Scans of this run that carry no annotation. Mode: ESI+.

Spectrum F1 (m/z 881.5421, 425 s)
m/z: 147.116; 181.121; 245.153; 247.170; 319.238; 321.252; 337.254; 339.266; 340.272; 355.262; 356.266; 357.278; 358.281; 373.273; 374.276; 375.284; 391.280; 783.570
rel_int: 34; 23; 38; 34; 22; 30; 48; 55; 42; 999; 311; 479; 171; 778; 141; 60; 87; 27

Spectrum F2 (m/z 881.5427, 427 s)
m/z: 141.054; 155.072; 161.132; 213.166; 277.109; 317.122; 338.253; 339.263; 354.289; 355.262; 356.263; 357.278; 357.331; 358.283; 373.273; 374.277; 491.178; 509.202
rel_int: 91; 80; 115; 92; 87; 83; 80; 84; 63; 999; 377; 685; 81; 170; 618; 218; 60; 73

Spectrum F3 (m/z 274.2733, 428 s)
m/z: 102.092; 106.086; 108.892; 117.067; 131.080; 133.104; 153.053; 173.133; 183.078; 184.076; 196.087; 213.091; 230.252; 256.133; 256.260; 257.273; 268.042; 274.272
rel_int: 83; 65; 54; 75; 58; 61; 58; 73; 58; 50; 58; 53; 77; 62; 125; 77; 55; 999

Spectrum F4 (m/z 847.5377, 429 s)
m/z: 135.117; 147.115; 149.133; 155.068; 161.134; 175.149; 180.101; 195.136; 215.177; 243.210; 249.183; 261.186; 337.274; 339.266; 357.278; 358.280; 359.280; 370.206
rel_int: 48; 38; 36; 81; 39; 77; 33; 41; 41; 39; 33; 32; 41; 111; 999; 228; 50; 34

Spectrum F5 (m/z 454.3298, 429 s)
m/z: 105.070; 119.080; 123.078; 123.116; 145.096; 147.116; 155.070; 159.116; 171.115; 222.107; 252.170; 274.221; 383.310; 430.343; 436.320; 437.322; 452.268; 454.328
rel_int: 134; 110; 109; 105; 147; 128; 108; 106; 102; 123; 105; 105; 109; 105; 132; 126; 170; 999

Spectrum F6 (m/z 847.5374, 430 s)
m/z: 124.121; 135.118; 161.134; 163.153; 181.121; 189.167; 195.138; 203.179; 263.194; 301.152; 301.209; 321.259; 339.266; 340.272; 357.277; 358.280; 359.288; 375.288
rel_int: 42; 56; 47; 42; 68; 46; 47; 46; 53; 67; 52; 48; 113; 45; 999; 432; 39; 48

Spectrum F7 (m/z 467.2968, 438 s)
m/z: 137.061; 159.112; 160.038; 173.134; 178.050; 180.065; 230.114; 278.245; 307.184; 320.154; 346.159; 355.268; 365.262; 381.325; 432.206; 449.205; 452.294; 467.296
rel_int: 135; 141; 93; 95; 91; 82; 85; 119; 89; 84; 86; 90; 274; 126; 85; 97; 86; 999

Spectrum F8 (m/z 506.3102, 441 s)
m/z: 107.084; 132.043; 135.029; 145.102; 147.119; 154.045; 160.038; 161.042; 165.092; 176.072; 178.049; 179.051; 196.060; 197.063; 218.116; 278.136; 279.141; 470.283
rel_int: 30; 68; 72; 37; 38; 39; 273; 40; 31; 38; 443; 46; 999; 145; 36; 30; 46; 32

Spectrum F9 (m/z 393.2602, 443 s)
m/z: 99.042; 107.085; 119.086; 133.097; 143.085; 147.117; 155.069; 160.037; 161.132; 175.150; 221.158; 257.101; 271.123; 333.242; 355.260; 378.094; 391.248; 393.260
rel_int: 181; 346; 314; 205; 181; 299; 448; 238; 285; 328; 198; 193; 184; 214; 247; 215; 273; 999

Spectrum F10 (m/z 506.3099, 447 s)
m/z: 132.044; 134.060; 153.041; 159.115; 160.039; 172.086; 178.050; 179.052; 196.060; 197.063; 198.065; 203.141; 430.255; 431.254; 470.285; 488.298; 490.256; 506.304
rel_int: 69; 92; 46; 42; 379; 37; 533; 75; 999; 133; 44; 40; 62; 37; 59; 55; 43; 44

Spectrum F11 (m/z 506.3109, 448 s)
m/z: 104.050; 134.059; 144.055; 145.100; 153.041; 160.039; 165.092; 178.049; 179.053; 194.082; 196.060; 197.063; 218.120; 234.114; 255.209; 264.085; 278.138; 488.303
rel_int: 52; 55; 34; 38; 66; 270; 38; 480; 45; 36; 999; 76; 36; 35; 35; 34; 42; 34

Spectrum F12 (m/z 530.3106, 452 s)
m/z: 119.085; 137.060; 148.037; 160.037; 166.051; 178.053; 289.154; 352.227; 370.237; 435.262; 436.262; 453.271; 454.273; 465.277; 477.275; 495.286; 496.284; 513.296
rel_int: 277; 274; 299; 356; 355; 252; 476; 296; 571; 533; 326; 411; 237; 239; 308; 999; 294; 515

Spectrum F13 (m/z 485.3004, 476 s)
m/z: 313.118; 407.266; 419.268; 420.269; 449.278; 450.282; 467.289; 468.292; 469.295; 470.294; 485.299
rel_int: 13; 12; 27; 12; 47; 16; 999; 319; 54; 12; 429

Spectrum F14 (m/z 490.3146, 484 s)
m/z: 109.098; 121.100; 136.040; 153.041; 154.049; 160.039; 162.111; 178.049; 179.051; 193.119; 196.059; 197.063; 354.242; 372.254; 414.263; 454.294; 472.305; 473.304
rel_int: 50; 54; 202; 73; 199; 247; 128; 497; 88; 81; 999; 126; 56; 104; 69; 74; 710; 254

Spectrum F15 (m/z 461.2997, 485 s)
m/z: 145.098; 149.025; 160.038; 175.111; 196.059; 216.064; 328.228; 346.236; 395.265; 396.273; 415.291; 425.276; 426.281; 443.289; 444.292; 445.292; 446.292; 461.299
rel_int: 13; 13; 17; 13; 30; 15; 25; 25; 22; 16; 20; 57; 25; 999; 369; 79; 22; 512

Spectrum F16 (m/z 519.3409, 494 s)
m/z: 96.065; 121.102; 123.053; 141.065; 142.068; 380.293; 398.302; 399.310; 417.309; 418.312; 440.308; 458.322; 459.324; 460.328; 499.315; 500.318; 517.325; 519.342
rel_int: 31; 30; 64; 994; 80; 65; 140; 40; 242; 83; 35; 160; 97; 44; 163; 79; 116; 999

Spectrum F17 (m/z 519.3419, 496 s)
m/z: 123.055; 141.066; 142.068; 380.291; 398.304; 399.305; 417.307; 418.311; 440.320; 458.326; 459.325; 476.334; 481.305; 499.313; 500.322; 501.328; 517.326; 519.341
rel_int: 120; 999; 51; 62; 88; 70; 206; 91; 40; 257; 139; 53; 61; 163; 74; 40; 134; 841

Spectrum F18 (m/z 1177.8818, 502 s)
m/z: 155.069; 205.107; 213.110; 215.179; 229.196; 339.267; 357.278; 358.281; 359.284; 375.287; 376.290; 377.292; 393.298; 767.582; 785.591; 786.524; 786.589; 787.592
rel_int: 50; 21; 13; 14; 14; 51; 999; 297; 40; 159; 38; 14; 18; 33; 95; 15; 47; 19

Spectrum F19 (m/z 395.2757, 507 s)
m/z: 121.100; 145.098; 149.134; 151.111; 155.070; 159.117; 173.077; 189.160; 195.136; 196.145; 234.087; 238.248; 317.242; 339.264; 357.279; 378.261; 378.330; 395.273
rel_int: 199; 217; 211; 286; 447; 280; 441; 274; 190; 180; 180; 506; 312; 199; 274; 184; 194; 999

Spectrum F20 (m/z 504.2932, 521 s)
m/z: 119.085; 121.103; 133.100; 162.052; 166.053; 174.054; 178.050; 270.182; 298.217; 299.215; 326.210; 327.213; 344.219; 345.222; 346.228; 407.234; 424.245; 470.357
rel_int: 50; 53; 59; 51; 61; 62; 40; 38; 55; 42; 553; 135; 999; 149; 56; 41; 67; 46

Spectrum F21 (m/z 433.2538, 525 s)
m/z: 108.044; 121.104; 135.119; 152.082; 271.214; 316.191; 321.679; 331.223; 333.237; 352.224; 355.223; 373.237; 375.258; 385.304; 396.290; 431.241; 431.289; 433.254
rel_int: 92; 104; 72; 72; 54; 63; 57; 187; 125; 54; 63; 91; 75; 56; 59; 250; 71; 999

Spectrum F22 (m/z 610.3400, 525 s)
m/z: 134.058; 154.050; 160.039; 178.049; 196.059; 197.061; 339.266; 372.249; 414.259; 418.326; 492.305; 532.303; 550.312; 591.335; 592.323; 593.327; 594.326; 610.336
rel_int: 75; 77; 79; 333; 999; 72; 76; 158; 108; 70; 209; 166; 84; 96; 458; 190; 99; 797

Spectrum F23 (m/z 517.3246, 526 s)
m/z: 105.069; 136.061; 139.049; 162.054; 163.061; 180.068; 184.076; 277.267; 382.309; 415.299; 462.360; 485.240; 499.317; 500.317; 501.335; 503.250; 515.330; 517.325
rel_int: 108; 595; 999; 116; 111; 101; 158; 105; 116; 161; 202; 468; 103; 154; 169; 440; 192; 754

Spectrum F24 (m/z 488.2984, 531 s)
m/z: 132.043; 134.060; 153.041; 160.038; 178.049; 179.051; 196.059; 197.062; 224.054; 308.293; 372.249; 452.273; 454.292; 469.304; 470.291; 472.304; 473.307; 488.298
rel_int: 72; 78; 78; 280; 480; 88; 999; 121; 68; 93; 119; 105; 120; 120; 132; 483; 170; 248

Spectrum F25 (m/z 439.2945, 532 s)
m/z: 95.050; 109.101; 155.068; 160.036; 166.089; 183.117; 191.103; 202.108; 241.099; 267.108; 393.285; 403.270; 420.250; 420.343; 421.282; 422.285; 423.289; 439.294
rel_int: 25; 22; 23; 29; 22; 21; 25; 21; 22; 20; 44; 21; 22; 58; 999; 360; 55; 403

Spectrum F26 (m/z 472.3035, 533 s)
m/z: 132.044; 133.101; 134.059; 135.032; 150.057; 153.041; 160.038; 161.041; 178.049; 179.051; 196.059; 197.063; 354.240; 372.250; 453.308; 454.295; 455.292; 472.304
rel_int: 58; 21; 30; 34; 18; 40; 202; 50; 549; 42; 999; 127; 27; 47; 44; 36; 20; 316

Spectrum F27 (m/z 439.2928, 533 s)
m/z: 119.084; 149.130; 155.069; 160.040; 165.088; 189.166; 215.176; 254.096; 267.111; 389.772; 393.285; 403.268; 420.343; 421.282; 422.287; 423.290; 424.283; 439.292
rel_int: 22; 26; 23; 23; 21; 24; 21; 23; 26; 29; 31; 26; 21; 999; 292; 85; 20; 373

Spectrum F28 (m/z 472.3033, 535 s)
m/z: 132.045; 134.060; 153.040; 154.047; 160.039; 161.042; 178.049; 179.053; 196.059; 197.062; 354.239; 372.251; 412.283; 413.285; 453.304; 454.293; 455.296; 472.303
rel_int: 37; 82; 43; 24; 256; 28; 447; 52; 999; 85; 25; 53; 22; 21; 20; 83; 20; 332

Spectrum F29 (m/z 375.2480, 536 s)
m/z: 109.101; 119.084; 121.101; 133.099; 135.115; 145.101; 160.038; 178.049; 195.110; 196.062; 283.245; 299.232; 311.118; 315.227; 316.227; 320.292; 320.735; 375.249
rel_int: 189; 131; 95; 145; 252; 146; 120; 173; 102; 191; 135; 129; 111; 234; 116; 129; 111; 999

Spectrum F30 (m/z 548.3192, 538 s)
m/z: 104.049; 132.044; 134.059; 135.062; 144.054; 160.038; 161.042; 178.049; 179.052; 196.059; 220.059; 238.070; 239.072; 240.074; 320.146; 510.091; 511.097; 528.102
rel_int: 28; 93; 380; 27; 37; 999; 98; 653; 54; 170; 28; 750; 121; 30; 24; 41; 24; 44

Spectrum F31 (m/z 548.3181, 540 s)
m/z: 132.043; 134.059; 144.055; 160.038; 161.041; 178.049; 179.053; 196.058; 220.059; 238.070; 239.072; 320.149; 510.090; 511.088; 528.101; 531.286; 532.298; 546.109
rel_int: 66; 319; 48; 999; 105; 567; 113; 116; 27; 615; 111; 23; 117; 53; 74; 22; 22; 27

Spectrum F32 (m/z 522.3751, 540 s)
m/z: 302.282; 320.293; 343.298; 362.299; 403.319; 420.345; 421.347; 442.254; 457.250; 462.355; 463.356; 485.242; 503.249; 504.262; 504.307; 504.358; 505.365; 522.375
rel_int: 188; 100; 141; 237; 113; 402; 130; 92; 104; 144; 101; 173; 291; 103; 118; 184; 95; 999

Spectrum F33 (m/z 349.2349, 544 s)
m/z: 98.973; 102.969; 109.103; 116.988; 121.064; 124.036; 135.072; 136.041; 144.089; 146.105; 160.037; 183.066; 236.116; 265.149; 267.163; 308.160; 324.190; 349.233
rel_int: 158; 36; 50; 38; 37; 37; 45; 70; 49; 37; 46; 44; 37; 48; 46; 67; 42; 999

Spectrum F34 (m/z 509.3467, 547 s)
m/z: 98.974; 134.061; 154.047; 158.995; 192.108; 201.112; 305.175; 307.156; 308.162; 328.225; 329.230; 346.233; 346.728; 347.182; 347.238; 348.245; 365.199; 388.284
rel_int: 195; 147; 138; 158; 414; 201; 201; 192; 146; 964; 276; 999; 153; 179; 603; 168; 181; 235

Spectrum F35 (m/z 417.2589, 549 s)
m/z: 132.043; 134.056; 153.041; 160.039; 178.048; 196.059; 224.080; 315.227; 317.244; 340.292; 357.239; 358.310; 397.282; 397.336; 398.283; 399.293; 415.290; 417.259
rel_int: 112; 117; 86; 270; 506; 536; 76; 172; 115; 84; 101; 112; 999; 89; 286; 81; 376; 963

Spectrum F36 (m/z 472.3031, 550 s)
m/z: 132.043; 134.059; 135.029; 153.041; 160.038; 161.041; 178.049; 179.051; 196.059; 197.062; 198.064; 354.240; 372.250; 373.253; 412.281; 454.290; 455.294; 472.303
rel_int: 49; 63; 22; 32; 311; 34; 471; 42; 999; 103; 15; 26; 60; 13; 24; 48; 13; 317

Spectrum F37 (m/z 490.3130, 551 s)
m/z: 121.099; 134.059; 148.039; 160.037; 178.049; 179.050; 196.058; 197.062; 202.050; 356.255; 357.256; 374.267; 375.268; 454.289; 471.312; 472.302; 473.305; 474.313
rel_int: 55; 87; 61; 386; 494; 80; 999; 90; 59; 529; 87; 796; 128; 84; 56; 597; 221; 135

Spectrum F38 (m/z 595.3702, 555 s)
m/z: 165.109; 180.100; 182.116; 183.119; 340.295; 358.306; 382.312; 396.247; 398.262; 400.317; 401.322; 414.259; 415.266; 416.277; 577.363; 578.358; 593.355; 595.369
rel_int: 45; 155; 481; 53; 56; 131; 57; 82; 44; 999; 264; 130; 42; 90; 47; 40; 47; 539

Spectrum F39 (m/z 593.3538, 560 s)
m/z: 162.089; 163.092; 178.048; 180.100; 182.115; 183.119; 196.060; 204.099; 222.110; 223.114; 233.100; 372.249; 400.317; 401.321; 414.259; 575.344; 590.310; 593.353
rel_int: 617; 100; 39; 129; 110; 48; 41; 44; 999; 168; 101; 47; 377; 53; 104; 147; 43; 285

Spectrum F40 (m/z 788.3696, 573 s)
m/z: 155.068; 392.082; 410.098; 412.112; 413.119; 419.274; 420.277; 610.288; 611.289; 628.295; 629.301; 692.343; 710.346; 728.345; 752.352; 770.362; 771.365; 788.369
rel_int: 173; 117; 92; 68; 93; 104; 83; 192; 59; 226; 107; 71; 87; 81; 130; 245; 99; 999

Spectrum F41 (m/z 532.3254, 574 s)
m/z: 121.100; 135.116; 136.038; 148.038; 150.053; 166.048; 192.063; 216.136; 242.116; 243.120; 258.147; 260.126; 326.245; 354.241; 355.243; 372.252; 373.254; 374.256
rel_int: 24; 25; 37; 34; 19; 53; 22; 23; 140; 28; 19; 51; 36; 486; 95; 999; 323; 43

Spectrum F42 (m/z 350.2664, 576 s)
m/z: 108.043; 110.059; 117.073; 135.030; 136.038; 137.042; 138.059; 153.040; 154.049; 155.016; 221.064; 280.123; 330.186; 332.256; 333.254; 335.226; 348.216; 350.268
rel_int: 121; 33; 35; 220; 999; 94; 80; 167; 362; 39; 35; 38; 36; 461; 53; 35; 45; 422

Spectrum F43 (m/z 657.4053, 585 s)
m/z: 134.059; 160.038; 178.047; 238.070; 239.073; 278.283; 302.283; 343.187; 343.301; 362.302; 404.311; 420.343; 421.347; 444.345; 504.364; 538.350; 654.375; 657.404
rel_int: 110; 330; 195; 432; 46; 48; 59; 58; 49; 70; 66; 999; 216; 77; 50; 151; 49; 122

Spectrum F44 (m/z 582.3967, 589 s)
m/z: 142.935; 147.027; 148.062; 155.070; 156.099; 160.060; 202.104; 220.118; 221.120; 233.099; 385.325; 386.337; 522.379; 523.380; 564.393; 578.352; 579.379; 582.395
rel_int: 32; 30; 42; 41; 25; 23; 25; 224; 37; 24; 35; 48; 33; 26; 33; 25; 47; 999

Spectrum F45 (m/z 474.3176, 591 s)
m/z: 121.063; 132.042; 134.058; 144.053; 148.040; 153.039; 160.037; 178.048; 196.058; 197.060; 339.217; 356.255; 364.292; 374.264; 382.304; 431.227; 456.306; 474.317
rel_int: 33; 52; 126; 32; 34; 36; 228; 517; 999; 104; 30; 53; 30; 70; 40; 37; 145; 341

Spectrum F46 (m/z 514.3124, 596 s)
m/z: 132.044; 133.099; 134.058; 160.038; 161.040; 177.063; 177.122; 178.049; 179.050; 195.076; 196.058; 222.073; 238.069; 239.075; 372.250; 412.279; 494.322; 512.331
rel_int: 107; 63; 290; 999; 156; 133; 73; 561; 69; 138; 116; 90; 609; 76; 109; 71; 69; 84

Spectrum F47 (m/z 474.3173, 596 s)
m/z: 132.045; 134.058; 135.028; 136.011; 153.039; 154.042; 160.038; 161.042; 178.048; 179.052; 196.059; 197.062; 303.267; 356.255; 374.266; 413.213; 456.305; 474.316
rel_int: 41; 98; 25; 25; 200; 22; 205; 40; 387; 54; 999; 112; 25; 48; 78; 27; 74; 280

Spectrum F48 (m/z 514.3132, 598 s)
m/z: 132.042; 134.059; 136.038; 144.055; 160.038; 161.040; 177.065; 178.048; 179.051; 195.075; 196.058; 218.080; 236.089; 238.069; 239.071; 372.247; 412.279; 512.332
rel_int: 115; 303; 34; 34; 999; 123; 43; 575; 67; 34; 191; 35; 40; 558; 69; 53; 55; 34

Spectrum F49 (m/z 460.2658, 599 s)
m/z: 104.049; 132.044; 133.045; 134.059; 135.063; 137.044; 144.054; 160.038; 161.041; 178.048; 179.051; 196.058; 238.069; 239.071; 318.204; 382.309; 457.311; 458.307
rel_int: 28; 158; 38; 285; 47; 162; 50; 999; 136; 462; 85; 125; 423; 55; 28; 34; 49; 26

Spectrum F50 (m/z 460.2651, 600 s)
m/z: 104.047; 132.044; 134.059; 135.060; 137.044; 138.046; 144.054; 160.038; 161.040; 165.090; 178.048; 179.050; 196.058; 238.069; 239.071; 318.199; 457.315; 458.316
rel_int: 54; 129; 290; 57; 992; 91; 61; 999; 167; 70; 671; 81; 230; 388; 63; 85; 147; 112

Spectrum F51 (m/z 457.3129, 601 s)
m/z: 107.083; 109.099; 110.034; 119.034; 132.043; 134.058; 137.045; 138.047; 160.037; 161.129; 165.089; 178.048; 196.057; 238.068; 300.191; 318.205; 419.270; 457.313
rel_int: 19; 19; 29; 23; 42; 79; 999; 66; 236; 23; 48; 123; 23; 65; 27; 20; 24; 187

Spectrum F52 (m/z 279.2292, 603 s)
m/z: 93.031; 95.085; 105.068; 107.085; 121.026; 121.098; 131.080; 145.097; 147.114; 149.022; 150.026; 161.130; 163.146; 175.143; 211.162; 225.179; 234.127; 262.150
rel_int: 24; 26; 30; 21; 68; 23; 31; 21; 21; 999; 144; 31; 21; 37; 30; 29; 27; 26

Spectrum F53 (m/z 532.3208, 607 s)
m/z: 104.048; 132.043; 134.058; 135.063; 144.053; 160.038; 161.041; 166.048; 178.048; 179.051; 196.058; 238.069; 239.072; 352.223; 372.249; 412.280; 514.310; 530.305
rel_int: 28; 103; 337; 31; 65; 999; 109; 56; 691; 66; 190; 746; 87; 29; 48; 84; 48; 35

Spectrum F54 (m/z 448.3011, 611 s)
m/z: 104.050; 116.045; 132.042; 134.059; 135.029; 135.060; 144.054; 149.097; 153.039; 154.044; 160.037; 161.041; 178.048; 179.051; 196.058; 197.061; 198.063; 346.228
rel_int: 23; 19; 67; 72; 28; 26; 22; 25; 82; 20; 449; 61; 622; 77; 999; 97; 17; 22

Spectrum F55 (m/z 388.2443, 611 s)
m/z: 93.069; 95.085; 105.069; 107.084; 109.100; 124.116; 133.097; 135.116; 136.038; 148.038; 149.041; 149.096; 151.111; 153.041; 174.053; 331.220; 352.225; 368.253
rel_int: 427; 461; 611; 999; 611; 627; 566; 605; 672; 782; 439; 450; 466; 583; 494; 794; 744; 483

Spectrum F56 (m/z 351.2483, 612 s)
m/z: 91.052; 98.974; 105.067; 129.001; 132.960; 136.118; 149.097; 155.102; 175.968; 181.059; 194.059; 233.222; 249.149; 267.157; 277.150; 307.194; 309.170; 351.248
rel_int: 105; 150; 80; 67; 63; 68; 67; 68; 68; 63; 73; 71; 67; 65; 67; 92; 117; 999

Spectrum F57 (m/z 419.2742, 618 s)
m/z: 134.022; 136.038; 137.058; 138.060; 152.033; 154.048; 155.052; 180.028; 204.062; 218.083; 220.098; 246.108; 294.133; 317.242; 357.295; 359.248; 400.281; 419.273
rel_int: 50; 410; 360; 71; 122; 174; 67; 48; 50; 51; 55; 71; 51; 78; 56; 49; 65; 999

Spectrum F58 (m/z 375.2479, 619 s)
m/z: 67.070; 113.864; 121.101; 133.102; 134.099; 135.116; 136.038; 140.150; 140.994; 161.131; 183.117; 249.107; 263.235; 314.279; 355.187; 356.327; 358.281; 375.244
rel_int: 193; 223; 164; 180; 187; 164; 230; 191; 203; 364; 173; 253; 203; 207; 175; 273; 173; 999

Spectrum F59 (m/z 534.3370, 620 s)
m/z: 134.059; 148.036; 154.048; 160.037; 161.040; 178.048; 238.069; 239.071; 356.255; 357.258; 372.247; 374.265; 375.268; 376.268; 394.271; 412.279; 514.308; 518.325
rel_int: 52; 40; 32; 120; 32; 51; 68; 36; 436; 120; 38; 999; 241; 55; 35; 72; 35; 33

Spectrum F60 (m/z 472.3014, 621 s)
m/z: 106.064; 132.043; 134.058; 135.030; 153.041; 160.038; 161.040; 178.048; 179.051; 196.058; 197.061; 220.058; 238.069; 354.241; 372.249; 373.251; 454.289; 472.301
rel_int: 21; 55; 74; 38; 29; 278; 19; 474; 53; 999; 85; 92; 30; 68; 114; 28; 52; 326

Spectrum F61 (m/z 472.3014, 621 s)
m/z: 132.042; 134.058; 153.040; 160.038; 161.041; 178.048; 179.051; 196.058; 197.062; 202.049; 220.059; 238.066; 242.114; 354.239; 372.249; 373.252; 454.289; 472.301
rel_int: 43; 94; 50; 255; 29; 505; 41; 999; 110; 21; 78; 33; 25; 50; 88; 23; 33; 308

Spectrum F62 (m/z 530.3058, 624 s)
m/z: 95.082; 134.060; 160.037; 161.041; 166.049; 178.048; 196.057; 238.068; 306.093; 354.241; 356.254; 372.248; 374.263; 412.281; 454.292; 514.310; 515.319; 516.311
rel_int: 130; 245; 999; 230; 255; 462; 174; 691; 159; 135; 411; 394; 877; 669; 258; 225; 139; 153

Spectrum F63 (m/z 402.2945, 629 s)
m/z: 105.068; 134.095; 135.103; 148.109; 149.130; 159.103; 162.125; 173.118; 176.142; 185.130; 214.154; 270.219; 340.295; 341.299; 342.302; 358.304; 400.314; 402.294
rel_int: 42; 59; 78; 43; 27; 36; 57; 31; 26; 29; 29; 27; 761; 333; 43; 43; 144; 999

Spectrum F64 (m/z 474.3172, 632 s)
m/z: 104.049; 132.043; 134.058; 135.030; 153.040; 160.038; 161.040; 178.048; 179.051; 196.059; 197.061; 198.064
rel_int: 15; 51; 79; 29; 50; 371; 34; 525; 44; 999; 92; 10

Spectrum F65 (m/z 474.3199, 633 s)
m/z: 104.048; 116.048; 132.043; 133.046; 134.059; 135.030; 135.061; 144.054; 153.040; 160.038; 161.041; 178.049; 179.051; 196.060; 197.062; 198.063
rel_int: 32; 10; 130; 15; 165; 59; 15; 23; 108; 721; 71; 880; 114; 999; 196; 19

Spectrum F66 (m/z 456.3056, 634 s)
m/z: 104.048; 116.047; 132.043; 133.047; 134.059; 135.029; 136.038; 144.054; 148.074; 153.040; 154.047; 160.037; 161.039; 176.068; 178.047; 179.051; 438.297; 456.305
rel_int: 89; 33; 275; 38; 184; 29; 60; 94; 37; 79; 45; 999; 89; 66; 344; 41; 41; 31

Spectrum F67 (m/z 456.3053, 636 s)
m/z: 104.047; 116.048; 132.043; 133.045; 134.058; 135.029; 135.061; 136.038; 144.054; 153.039; 160.038; 161.041; 176.068; 178.048; 179.051; 194.079; 437.309; 438.303
rel_int: 83; 43; 365; 28; 244; 36; 26; 76; 115; 84; 999; 98; 69; 362; 57; 40; 29; 34

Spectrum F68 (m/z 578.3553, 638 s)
m/z: 106.064; 117.056; 118.063; 135.066; 150.089; 152.070; 156.078; 168.045; 182.026; 184.039; 198.021; 200.035; 201.038; 288.189; 300.096; 380.286; 412.317; 578.355
rel_int: 86; 57; 90; 119; 108; 96; 70; 181; 61; 127; 60; 999; 141; 70; 230; 59; 98; 208

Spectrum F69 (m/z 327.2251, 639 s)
m/z: 84.881; 91.059; 105.067; 120.083; 129.087; 137.008; 149.130; 177.101; 197.010; 225.113; 226.050; 229.106; 241.113; 248.076; 259.117; 294.221; 325.226; 327.225
rel_int: 126; 123; 117; 95; 94; 89; 89; 132; 103; 100; 97; 117; 109; 90; 90; 89; 95; 999

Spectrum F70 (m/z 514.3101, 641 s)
m/z: 132.043; 134.058; 140.068; 160.037; 178.047; 196.058; 220.058; 238.067; 354.240; 372.250; 373.251; 396.282; 411.191; 412.281; 414.295; 429.197; 495.322; 514.311
rel_int: 220; 306; 133; 999; 628; 347; 147; 683; 168; 721; 150; 154; 186; 404; 197; 142; 151; 366

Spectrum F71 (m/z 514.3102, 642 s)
m/z: 134.060; 153.037; 160.037; 178.048; 196.058; 238.069; 242.113; 354.239; 372.250; 373.249; 394.273; 412.279; 413.281; 429.198; 454.292; 494.283; 512.296; 514.312
rel_int: 176; 698; 999; 692; 246; 531; 198; 240; 787; 357; 212; 675; 204; 193; 378; 463; 265; 444

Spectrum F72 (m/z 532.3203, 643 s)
m/z: 104.048; 132.041; 134.059; 147.118; 160.037; 161.040; 178.048; 196.059; 238.069; 239.071; 372.250; 373.252; 374.266; 412.279; 413.284; 414.293; 454.292; 514.309
rel_int: 92; 86; 432; 66; 999; 124; 630; 131; 631; 85; 207; 83; 67; 297; 85; 80; 79; 163

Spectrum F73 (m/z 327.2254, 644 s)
m/z: 100.083; 111.111; 121.098; 135.028; 145.076; 149.131; 150.059; 161.042; 167.030; 178.046; 184.202; 187.116; 201.158; 263.245; 275.121; 285.272; 292.125; 327.227
rel_int: 72; 77; 115; 133; 76; 88; 103; 99; 83; 87; 85; 83; 76; 81; 83; 79; 74; 999

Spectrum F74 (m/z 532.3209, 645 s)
m/z: 132.042; 134.058; 160.037; 161.041; 178.048; 196.058; 197.072; 220.055; 238.069; 239.071; 354.239; 372.248; 394.267; 412.278; 413.284; 454.288; 514.307; 532.320
rel_int: 110; 430; 999; 201; 700; 137; 72; 77; 677; 120; 57; 205; 91; 343; 194; 68; 152; 129

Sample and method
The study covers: Homo sapiens, Rattus norvegicus
Instrument: maXis
Preparation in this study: Stool extracts, C18 reversed-phase UHPLC, Bruker maXis Impact QTOF, positive polarity LC-MS/MS.
Material: stool
Method: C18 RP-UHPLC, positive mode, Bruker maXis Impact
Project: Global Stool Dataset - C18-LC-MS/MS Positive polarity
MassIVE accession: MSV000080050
